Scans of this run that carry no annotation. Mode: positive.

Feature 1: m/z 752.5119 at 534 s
strong (>30%): 752.5101
weak (<5%): 89.0619 133.0896 177.1191 337.1177 748.5345 749.4508 749.5444 750.4977

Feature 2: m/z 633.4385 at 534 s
strong (>30%): 633.4380
medium (5-30%): 226.9577 630.4352 631.3652 631.4357
weak (<5%): 101.0629 158.9693 337.1088 447.3398 608.3923 630.9301

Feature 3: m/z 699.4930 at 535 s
strong (>30%): 699.4956
medium (5-30%): 459.3348 696.4470 697.4829
weak (<5%): 261.1173 337.1121 349.1955 460.3382 669.4675 670.4813 696.1183 696.4998 696.7915 697.9837

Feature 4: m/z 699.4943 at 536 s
strong (>30%): 699.4963
weak (<5%): 117.0940 226.9586 261.1155 311.3010 349.1950 459.3363 460.3321 621.4435 669.9766 670.4750 696.4534 697.4808 697.9763

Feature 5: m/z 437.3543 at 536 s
strong (>30%): 437.3528
medium (5-30%): 123.1217 287.2430
weak (<5%): 119.0892 135.1235 149.0996 173.1366 189.1700 233.1925 235.1699 419.3378 435.2809

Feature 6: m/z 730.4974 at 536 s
strong (>30%): 730.4957
medium (5-30%): 699.4980 699.9988
weak (<5%): 89.0619 133.0907 144.0812 166.0925 700.5047 727.4592 727.5020 727.5676 728.0087 728.4625 728.5124

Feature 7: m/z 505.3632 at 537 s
strong (>30%): 505.3638
medium (5-30%): 461.3433 463.3650 502.3606 502.8691 503.3621
weak (<5%): 184.8941 437.3722 481.3827

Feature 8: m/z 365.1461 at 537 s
strong (>30%): 365.1471
medium (5-30%): 90.9804 158.9697 243.1056
weak (<5%): 105.0346 163.0804 300.8998

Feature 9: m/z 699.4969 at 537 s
strong (>30%): 699.4956
weak (<5%): 117.0954 226.9587 311.3049 389.2604 505.3488 696.4564 696.9667 697.4745 697.9813

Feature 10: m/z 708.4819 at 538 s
strong (>30%): 365.1463 708.4828
medium (5-30%): 366.1470 705.5116 706.4853
weak (<5%): 89.0636 144.0813 177.1191 670.9688 704.5626 705.4417 705.9786 706.4044 706.8272

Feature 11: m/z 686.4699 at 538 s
strong (>30%): 686.4686
weak (<5%): 117.0952 144.0828 177.1213 389.2595 447.3044 479.2687 505.3438 621.4261 655.4471 655.9506 679.4762 683.4418 684.4784

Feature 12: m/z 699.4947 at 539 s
strong (>30%): 699.4953
weak (<5%): 117.0949 175.1391 389.2604 447.3041 505.3463 664.4578 664.9564 696.4705 697.4809

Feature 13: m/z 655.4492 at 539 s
strong (>30%): 655.4501
medium (5-30%): 337.1137 338.1168 653.4468
weak (<5%): 87.0464 305.1633 339.1249 632.4467 632.9438 633.4557 652.0935 652.4323 652.7576 653.0854

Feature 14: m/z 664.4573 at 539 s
strong (>30%): 664.4542
weak (<5%): 133.0887 144.0797 166.0955 221.1410 325.2101 337.1086 365.1443 660.4961 661.4275 661.4872 661.9229 662.4510 662.9431

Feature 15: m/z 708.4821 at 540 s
strong (>30%): 708.4838
medium (5-30%): 365.1459 706.4861 706.9819
weak (<5%): 133.0889 157.1295 177.1199 337.1154 366.1510 638.3972 704.5192 705.3914 705.4822 705.9633

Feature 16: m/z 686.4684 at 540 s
strong (>30%): 686.4697
medium (5-30%): 117.0951
weak (<5%): 175.1369 233.1809 389.2628 447.3010 448.3102 505.3452 563.3862 621.4330 655.4554 655.9512 679.4688 683.4624

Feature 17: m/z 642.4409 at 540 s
strong (>30%): 642.4415
weak (<5%): 87.0476 89.0632 133.0892 144.0798 325.2079 326.2145 337.1134 338.1158 557.4175 639.4222 639.9206 640.4410 640.9402

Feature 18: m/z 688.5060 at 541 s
strong (>30%): 686.4691 686.9707
weak (<5%): 117.0945 175.1371 313.2082 331.2161 389.2632 447.3068 505.3482 563.3899 621.4316 655.4525 655.9496 685.4919

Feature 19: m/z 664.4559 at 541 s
strong (>30%): 664.4554
weak (<5%): 89.0627 133.0908 144.0847 166.0936 177.1157 221.1441 325.2071 337.1186 365.1478 377.2292 661.4128 661.4832 662.4499

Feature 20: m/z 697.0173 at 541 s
strong (>30%): 117.0942 233.1825 389.2617 447.3051 505.3485 563.3861 621.4335 664.4554 664.9532 693.4722 694.4698 695.4854
medium (5-30%): 186.1297 694.9552

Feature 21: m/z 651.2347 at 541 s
strong (>30%): 337.1142
medium (5-30%): 338.1170 620.4296
weak (<5%): 87.0462 339.1224 603.4376 620.9250 621.4341 632.4475 632.9544 633.4514 648.4518 648.9571 649.4535

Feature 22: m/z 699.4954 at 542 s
strong (>30%): 699.4957
weak (<5%): 117.0945 389.2603 447.3049 505.3472 563.3918 664.4571 664.9584

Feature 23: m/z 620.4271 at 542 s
strong (>30%): 620.4281
medium (5-30%): 478.0003 540.0198 558.0292
weak (<5%): 331.9637 393.9845 413.9865 415.9758 455.9977 476.0067 541.0246 617.4258 618.4094 618.4568

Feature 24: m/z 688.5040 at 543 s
strong (>30%): 686.4687 686.9705
medium (5-30%): 117.0937 175.1385 313.2058 331.2158 389.2602 390.2623 447.3048 505.3523 563.3911 621.4370 679.4759 685.5064

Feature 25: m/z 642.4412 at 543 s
strong (>30%): 642.4415
weak (<5%): 133.0908 144.0831 188.1090 325.2082 326.2180 337.1135 338.1168 377.2272 622.7299 639.3974 639.4470 639.9090 640.4638

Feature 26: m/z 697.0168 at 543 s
strong (>30%): 117.0937 175.1380 186.1285 389.2607 447.3048 505.3469 563.3903 664.4518 664.9586 665.4583 693.4664 694.4727 695.4695
medium (5-30%): 233.1816

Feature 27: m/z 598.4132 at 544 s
strong (>30%): 598.4141
weak (<5%): 89.0617 133.0895 144.0820 177.1178 337.1186 365.1444 595.4055 595.8678 595.9127 596.3655 596.4109

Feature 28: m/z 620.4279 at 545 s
strong (>30%): 620.4281
medium (5-30%): 540.0194
weak (<5%): 133.0894 331.9636 393.9780 413.9882 415.9825 455.9969 457.9924 476.0068 477.9993 558.0275 617.4481 618.4200

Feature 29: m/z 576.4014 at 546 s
strong (>30%): 576.4008
medium (5-30%): 337.1147
weak (<5%): 89.0634 133.0903 177.1181 261.1157 262.1185 338.1165 365.1422 421.2520 537.3229 573.4056 573.8696 574.4056

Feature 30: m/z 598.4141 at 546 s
strong (>30%): 598.4144
weak (<5%): 89.0641 133.0891 144.0824 177.1171 595.3792 595.4568 596.3749 596.4296

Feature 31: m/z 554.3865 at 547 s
strong (>30%): 554.3875
weak (<5%): 80.9518 89.0627 133.0891 144.0822 158.9688 177.1196 217.0884 226.9593 377.2256 551.3715 551.6553 552.3453 552.3959

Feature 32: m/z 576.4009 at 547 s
strong (>30%): 576.4003
weak (<5%): 144.0804 177.1194 261.1173 337.1127 338.1172 365.1458 573.4095 574.4081

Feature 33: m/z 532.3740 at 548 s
strong (>30%): 532.3727
weak (<5%): 89.0632 133.0887 325.2076 337.1182 529.3826 529.4235 530.3898 530.8735

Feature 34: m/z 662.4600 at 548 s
strong (>30%): 662.4584
medium (5-30%): 337.1167 599.4399 658.9450 659.4473 659.5200 659.9502 660.4575 660.5237
weak (<5%): 101.0600 226.9599 500.8123 598.9138 660.3882

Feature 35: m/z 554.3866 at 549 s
strong (>30%): 554.3854
weak (<5%): 89.0612 133.0906 144.0801 158.9696 177.1214 188.1080 216.9283 221.1452 240.9326 551.3240 551.4017 552.4108

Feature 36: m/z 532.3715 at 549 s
strong (>30%): 532.3737
weak (<5%): 144.0817 529.3777 530.3887

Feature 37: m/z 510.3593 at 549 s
strong (>30%): 510.3596
weak (<5%): 133.0926 240.9244 507.3514

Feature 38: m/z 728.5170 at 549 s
strong (>30%): 728.5167
medium (5-30%): 724.9875 725.4897
weak (<5%): 117.0946 175.1393 389.2589 447.3019 505.3502 563.3932 724.4870 725.8510 725.9905 726.1873 726.5069

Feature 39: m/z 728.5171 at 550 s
strong (>30%): 728.5173
medium (5-30%): 724.9872
weak (<5%): 117.0942 175.1402 447.3020 505.3470 621.4330 724.4869 725.4915 725.8512 725.9919 726.1837 726.5168

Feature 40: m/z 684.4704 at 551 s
strong (>30%): 684.4716
medium (5-30%): 680.9590 681.4623
weak (<5%): 337.1126 338.1218 365.1434 366.1496 367.1523 447.3048 661.4708 661.9725 662.4688 681.9633 682.4716

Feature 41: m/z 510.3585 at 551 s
strong (>30%): 510.3603
weak (<5%): 144.0812 166.0942

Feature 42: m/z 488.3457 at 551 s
strong (>30%): 488.3461
medium (5-30%): 158.9713 184.9010 216.9316 222.9126 233.1234 235.1389 240.9272 308.9132 485.3506 486.3659

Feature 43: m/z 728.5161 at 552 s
strong (>30%): 728.5160
weak (<5%): 117.0931 175.1377 389.2615 447.3043 505.3479 724.9864 725.4933 725.8508 725.9886 726.1871

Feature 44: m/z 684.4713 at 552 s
strong (>30%): 684.4717
medium (5-30%): 680.9572 681.4618
weak (<5%): 87.0468 337.1148 338.1136 365.1470 366.1481 367.1523 661.4669 661.9705 662.4730 681.9643 682.4660

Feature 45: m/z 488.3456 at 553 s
strong (>30%): 488.3450
medium (5-30%): 90.9797 158.9689 233.1232 240.9250 485.3531
weak (<5%): 222.9140 380.8340

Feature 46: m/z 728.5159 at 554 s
strong (>30%): 728.5164
weak (<5%): 117.0946 337.1133 389.2619 447.3033 505.3474 563.3901 724.9864 725.5015 725.8479

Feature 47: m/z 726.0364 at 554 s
strong (>30%): 337.1134 447.3053 724.4841
medium (5-30%): 117.0943 157.1088 175.1380 186.1296 331.2162 389.2603 505.3494 563.3911 621.4311 679.4756 723.4077

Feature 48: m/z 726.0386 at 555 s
strong (>30%): 337.1130 389.2622 447.3042 505.3483 563.3900 724.4861
medium (5-30%): 117.0945 157.1078 175.1379 233.1821 313.2078 621.4334 679.4741 723.4097

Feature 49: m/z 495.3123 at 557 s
strong (>30%): 495.3127
medium (5-30%): 90.9791 158.9681 226.9559 493.3427 493.6824
weak (<5%): 360.8622 400.8553 492.3958

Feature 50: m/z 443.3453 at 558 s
strong (>30%): 443.3459
medium (5-30%): 389.1830 441.3271
weak (<5%): 179.0741 259.0424

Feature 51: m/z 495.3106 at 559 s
strong (>30%): 495.3115
medium (5-30%): 90.9802 158.9691 226.9573
weak (<5%): 300.8915 493.3436

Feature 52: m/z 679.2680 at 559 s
strong (>30%): 337.1142 365.1452
medium (5-30%): 338.1150 366.1496 677.4815
weak (<5%): 158.9684 243.1109 339.1181 367.1503 676.4648 677.3557

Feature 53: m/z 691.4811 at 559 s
strong (>30%): 689.5336 691.4811
medium (5-30%): 688.4669
weak (<5%): 101.0629 216.9287 687.9668 688.1057

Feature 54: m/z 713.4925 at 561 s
strong (>30%): 713.4926
weak (<5%): 117.0920 389.2597 621.4406 690.4877 690.9902 691.4918 709.9800 710.4305 710.4843 710.9899 711.4306 711.4942 711.5536

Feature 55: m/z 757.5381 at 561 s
strong (>30%): 757.5380
weak (<5%): 117.0927 157.1069 389.2601 447.3014 505.3461 563.3882 727.5069 728.5159 754.0113 754.5148 755.0242 755.5378 755.5797

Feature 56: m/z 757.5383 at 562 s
strong (>30%): 757.5385
weak (<5%): 117.0948 186.1295 389.2619 447.3037 505.3472 563.3892 621.4315 754.0068 754.5092 755.5577

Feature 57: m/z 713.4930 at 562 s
strong (>30%): 713.4927
weak (<5%): 87.0458 117.0946 417.2624 505.3516 677.4865 690.4891 690.9927 691.4943 691.9958 709.9794 710.4875 710.9780 711.5013

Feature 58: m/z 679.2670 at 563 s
strong (>30%): 337.1137 365.1459
medium (5-30%): 338.1198 366.1493 677.4797
weak (<5%): 226.9570 365.0121 367.1532 675.9819 676.4536 676.9568

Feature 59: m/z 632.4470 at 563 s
strong (>30%): 632.4470
medium (5-30%): 158.9687 226.9579 629.5174 630.4298
weak (<5%): 322.8719 629.4161 630.5150 630.9364

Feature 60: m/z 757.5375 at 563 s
strong (>30%): 757.5375
weak (<5%): 117.0944 175.1377 389.2579 447.3021 505.3469

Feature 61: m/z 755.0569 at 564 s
strong (>30%): 117.0933 157.1089 175.1384 186.1292 233.1814 389.2622 447.3033 505.3464 563.3901 621.4329 679.4748 751.5344 753.5076
medium (5-30%): 752.5287

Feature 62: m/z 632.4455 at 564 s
strong (>30%): 632.4459
medium (5-30%): 158.9705 226.9563 629.5032
weak (<5%): 90.9783 337.1174 380.8399 629.3582 629.4454 629.7675 629.9395 630.4310 630.5201 630.9324

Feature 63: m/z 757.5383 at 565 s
strong (>30%): 757.5381
weak (<5%): 175.1394 389.2619 447.3012 505.3470 563.3903 621.4338

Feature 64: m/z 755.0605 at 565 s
strong (>30%): 117.0940 175.1377 186.1308 331.2187 389.2591 447.3042 448.3073 505.3466 563.3891 621.4340 679.4745 737.5206 751.5402 753.5087

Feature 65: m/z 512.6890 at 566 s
strong (>30%): 512.6891
medium (5-30%): 90.9800 261.1619 447.3071 511.0209

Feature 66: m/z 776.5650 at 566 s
strong (>30%): 117.0937 157.1085 175.1375 186.1293 233.1812 331.2190 389.2604 447.3035 505.3459 563.3883 621.4335 622.4322 679.4767 737.5154

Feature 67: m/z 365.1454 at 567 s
strong (>30%): 365.1457
medium (5-30%): 90.9788 158.9692 226.9589 300.8963
weak (<5%): 105.0371 243.1056

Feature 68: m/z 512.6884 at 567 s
strong (>30%): 512.6884
medium (5-30%): 90.9795 177.0546 300.8940 510.8648

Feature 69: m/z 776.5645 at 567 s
strong (>30%): 117.0933 157.1080 175.1369 186.1272 233.1802 331.2165 389.2604 447.3026 505.3464 563.3901 621.4330 679.4707 737.5129 774.5159

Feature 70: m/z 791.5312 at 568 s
strong (>30%): 757.5370 758.0402 758.5409
medium (5-30%): 756.5283 759.0443
weak (<5%): 365.1472 757.0305 757.3929 759.5446 788.5661 789.5776 791.5281

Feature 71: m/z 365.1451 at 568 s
strong (>30%): 90.9787 365.1449
medium (5-30%): 158.9705 243.1063 300.8927
weak (<5%): 105.0365 226.9596

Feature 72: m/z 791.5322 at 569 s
strong (>30%): 757.5370 758.0403 758.5408
medium (5-30%): 756.5288 759.0444
weak (<5%): 365.1432 757.0286 757.4206 759.5475 760.0468 787.5677 788.0635 788.5638 789.5657

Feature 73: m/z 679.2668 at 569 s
strong (>30%): 337.1136 365.1458
medium (5-30%): 338.1166 366.1476 677.4814
weak (<5%): 200.9580 216.9391 226.9571 243.1091 339.1161 367.1537 676.4792 676.9485 677.3577

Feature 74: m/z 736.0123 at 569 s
strong (>30%): 736.0081
weak (<5%): 87.0474 117.0934 157.1274 175.1367 226.9627 337.1132 661.4731 690.9949 732.5051 732.8431 733.4913 733.5663 734.5043

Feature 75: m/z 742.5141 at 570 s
strong (>30%): 742.5123
weak (<5%): 101.0625 117.0938 389.2578 447.3006 505.3424 621.4299 679.4702 719.5149 720.0060 737.5190 739.5346 739.5865 740.4992

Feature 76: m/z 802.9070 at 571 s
strong (>30%): 802.9052
weak (<5%): 226.9560 409.2784 438.2935 467.3200 496.3427 525.3618 554.3921 756.5291 757.5342 799.5253 799.6009 800.5574 801.0620

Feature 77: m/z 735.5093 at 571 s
strong (>30%): 735.5048
medium (5-30%): 731.9874
weak (<5%): 87.0460 115.0786 226.9555 265.9698 337.1130 679.4667 690.4932 705.4476 732.5164 732.5812 733.4780 733.5344

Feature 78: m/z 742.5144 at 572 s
strong (>30%): 742.5139
weak (<5%): 87.0459 117.0943 389.2565 447.3072 505.3414 563.3867 679.4711 719.5112 720.0059 720.5120 739.5725 740.5093 740.5878

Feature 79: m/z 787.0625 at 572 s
strong (>30%): 787.0611
medium (5-30%): 757.5388
weak (<5%): 447.3060 563.3876 756.5320 758.0393 758.5428 783.5635 783.6061 783.8963 784.2233 784.5634 784.6088 785.5513

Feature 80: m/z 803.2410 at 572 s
strong (>30%): 803.2417
weak (<5%): 117.0937 157.1092 175.1360 186.1279 389.2588 438.2995 447.3035 467.3290 505.3531 563.3892 679.4738 801.5427 801.6168

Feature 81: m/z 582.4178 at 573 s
strong (>30%): 582.4191
medium (5-30%): 330.8958 348.9084 580.4212
weak (<5%): 226.9586 240.9258 267.1599 280.9227 308.9106 337.1163 422.8393 579.4539

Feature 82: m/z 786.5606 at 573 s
strong (>30%): 786.5595
weak (<5%): 117.0937 447.3041 505.3479 563.3936 621.4323 679.4737 757.5424 758.0401 783.5663 783.6186 783.8985 784.2349 784.5573

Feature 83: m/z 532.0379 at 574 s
strong (>30%): 532.0364
medium (5-30%): 90.9808 120.9926 158.9692 226.9597 240.9251 337.1165 529.3760

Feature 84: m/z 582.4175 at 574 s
strong (>30%): 582.4202
medium (5-30%): 226.9607 240.9266 267.1669 330.8932 580.3810 580.4172 580.9157
weak (<5%): 90.9770 184.8923 308.9170 337.1127 422.8367 579.4188

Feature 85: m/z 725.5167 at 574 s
strong (>30%): 725.5157
medium (5-30%): 722.0041 722.5504 723.5013
weak (<5%): 175.1402 226.9577 337.1103 467.3280 505.3546 722.4687 722.9907 723.4615 724.0065

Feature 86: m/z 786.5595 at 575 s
strong (>30%): 786.5601
weak (<5%): 389.2608 447.3029 505.3440 563.3913 621.4343 679.4749

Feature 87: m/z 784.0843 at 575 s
strong (>30%): 117.0940 175.1384 186.1290 313.2069 331.2184 365.1437 389.2612 447.3044 505.3479 563.3906 621.4312 679.4767 680.4767 737.5208

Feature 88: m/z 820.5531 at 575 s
strong (>30%): 786.5594 787.0616 787.5640
medium (5-30%): 788.0673
weak (<5%): 226.9560 785.5485 786.0577 786.9113 788.5661 802.8983 803.2401 803.5815 803.9117 818.6010

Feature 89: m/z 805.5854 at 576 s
strong (>30%): 802.9077 803.2427 803.5757 803.9109
medium (5-30%): 117.0939 389.2614 447.3032 563.3889 621.4326 679.4780
weak (<5%): 175.1375 186.1284 233.1819 505.3441

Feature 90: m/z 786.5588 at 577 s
strong (>30%): 786.5592
weak (<5%): 117.0935 175.1378 389.2610 447.3044 505.3466 563.3914 621.4317 679.4749

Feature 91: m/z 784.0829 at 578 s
strong (>30%): 117.0936 157.1092 175.1384 186.1295 233.1823 389.2610 447.3048 505.3474 506.3541 563.3895 621.4324 622.4353 679.4746 737.5125

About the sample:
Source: Homo sapiens
Instrument: impact
Study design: Fecal metabolomics of children and adolescents with type 1 diabetes compared with healthy controls. Stool extracts were analysed by untargeted LC-MS/MS, with solvent, resuspension and no-injection blanks and standard mixes as controls.
Sample: clinical group: healthy; material: feces; method: C18 reverse phase, positive ESI, Bruker Maxis Impact; extract: methanol-water (1:1)
Dataset: SEED Grants - - Fecal
Keywords: GNPS, SEED Grants, Metabolomics, Fecal
